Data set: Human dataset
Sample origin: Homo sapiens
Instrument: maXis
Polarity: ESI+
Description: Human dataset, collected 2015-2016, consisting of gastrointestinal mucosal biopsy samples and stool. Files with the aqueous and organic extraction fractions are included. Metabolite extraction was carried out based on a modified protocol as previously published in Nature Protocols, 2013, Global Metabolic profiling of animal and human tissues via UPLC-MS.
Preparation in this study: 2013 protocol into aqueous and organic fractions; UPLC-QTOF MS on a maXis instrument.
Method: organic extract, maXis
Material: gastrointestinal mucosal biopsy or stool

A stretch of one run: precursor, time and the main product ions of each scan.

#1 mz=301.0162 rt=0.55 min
186.091 100
185.083 64
221.060 53
108.069 28
107.061 19
204.035 16
223.056 16
187.093 14
219.044 13
222.061 10
159.079 8
169.064 5
170.072 4
109.073 4

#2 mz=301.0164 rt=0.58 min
186.091 100
185.084 54
221.059 51
108.069 30
223.057 18
204.035 14
187.092 13
159.083 11
169.065 10
219.044 10
170.072 10
107.062 9
222.062 8
206.029 7

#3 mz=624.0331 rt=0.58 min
622.029 100
540.005 13
477.990 5

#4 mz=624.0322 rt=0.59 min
622.029 100
540.006 14
477.990 6
558.015 5

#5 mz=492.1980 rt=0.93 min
172.045 100
285.130 98
190.056 95
208.067 91
303.139 85
283.133 67
379.114 64
284.042 59
302.052 55
397.126 33
265.122 32
266.031 27
304.143 19
301.144 17

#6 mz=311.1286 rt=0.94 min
216.056 100
198.045 82
170.050 52
299.104 33
234.067 33
188.059 32
281.094 29
159.061 26
152.039 25
114.093 23
206.072 23
283.093 22
198.095 15
206.101 15

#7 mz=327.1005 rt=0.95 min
299.106 100
170.027 83
188.038 43
281.093 31
186.020 29
214.017 28
300.106 19
232.027 16
298.110 13
96.086 12
171.031 12
187.032 10
168.011 10
204.033 9

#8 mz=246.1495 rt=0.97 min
136.074 100
151.078 95
188.060 76
170.050 68
152.040 51
142.071 46
160.081 41
114.092 34
206.070 25
133.067 21
96.082 12
171.053 11
199.116 10
189.064 10

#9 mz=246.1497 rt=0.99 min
151.077 100
136.074 68
152.039 42
170.050 37
160.082 31
188.060 29
142.071 23
133.065 18
114.092 17
206.073 14
96.083 10
199.113 8
174.039 6
153.072 6

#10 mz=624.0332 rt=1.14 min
622.029 100
540.005 13
477.988 6
455.986 4
558.016 4

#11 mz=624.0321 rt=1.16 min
622.029 100
540.006 13
477.990 7
558.015 4

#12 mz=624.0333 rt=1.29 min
622.029 100
540.006 13
477.987 6

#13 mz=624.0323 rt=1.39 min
622.028 100
540.005 12
477.989 5
558.015 4

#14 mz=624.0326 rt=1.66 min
622.029 100
540.007 14
558.017 6
477.988 5

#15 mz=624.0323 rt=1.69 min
622.029 100
540.005 16
477.988 7
558.015 6
393.971 5
475.993 5

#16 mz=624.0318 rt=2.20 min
622.029 100
540.005 14
477.987 7
558.016 5

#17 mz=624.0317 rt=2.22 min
622.028 100
540.005 13
477.989 6
558.015 5

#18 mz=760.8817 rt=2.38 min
342.130 100
413.166 57
360.141 44
169.096 44
240.134 43
444.245 35
612.329 35
343.130 30
241.081 27
414.172 26
324.118 22
259.094 20
431.178 20
195.077 19

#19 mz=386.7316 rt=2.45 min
147.114 100
147.077 73
185.130 70
129.100 61
212.104 58
136.078 58
130.086 50
196.144 48
260.194 44
129.068 43
240.099 31
183.157 30
157.134 29
197.131 28

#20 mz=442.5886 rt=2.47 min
129.103 100
202.084 82
175.121 81
185.055 69
230.076 61
169.098 57
212.140 55
143.118 55
195.042 54
212.066 54
271.172 47
120.083 44
187.145 40
254.149 40

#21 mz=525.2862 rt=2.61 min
525.289 100
217.098 16
197.132 15
129.104 14
229.158 11
136.074 11
120.080 11
372.200 11
225.122 10
346.177 10
294.163 10
243.026 10
360.218 9
104.058 9

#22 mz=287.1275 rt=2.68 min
198.042 100
199.049 85
213.065 46
212.057 41
216.053 34
239.081 31
180.085 25
287.128 21
156.015 11
238.076 10
108.047 9
226.075 8
200.050 8
186.041 7

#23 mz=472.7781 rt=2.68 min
428.269 100
175.124 87
169.140 71
411.241 53
143.121 51
120.083 40
129.106 38
232.147 37
242.155 37
158.097 35
197.135 33
231.118 31
172.114 31
112.090 28

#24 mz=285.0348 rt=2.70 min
108.051 100
156.020 76
92.055 14
130.023 13
157.022 7
109.053 5

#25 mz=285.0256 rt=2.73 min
108.047 100
156.014 79
92.052 17
130.019 13
109.050 7
157.017 6

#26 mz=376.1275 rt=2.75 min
376.128 100
219.095 20
282.074 20
263.139 20
234.000 20
232.001 17
199.052 17
221.087 17
290.040 16
125.109 16
255.074 16
273.044 16
246.022 14
127.125 14

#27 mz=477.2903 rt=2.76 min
199.176 100
284.116 96
155.078 56
227.171 50
397.196 41
313.153 36
147.110 35
218.146 30
129.101 27
256.124 25
300.147 25
187.070 24
226.110 23
156.007 22

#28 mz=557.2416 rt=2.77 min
136.072 100
156.007 85
201.117 61
285.011 51
329.137 41
313.156 29
287.006 26
229.113 24
137.075 21
181.081 20
286.019 19
120.079 19
132.098 18
271.141 18

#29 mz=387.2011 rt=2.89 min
255.122 100
183.065 52
387.200 46
181.086 29
123.044 19
179.107 19
237.111 16
256.128 15
195.102 14
253.106 13
223.066 11
231.060 11
267.075 10
139.052 10

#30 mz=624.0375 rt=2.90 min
622.032 100
540.008 12
477.992 6
558.017 4
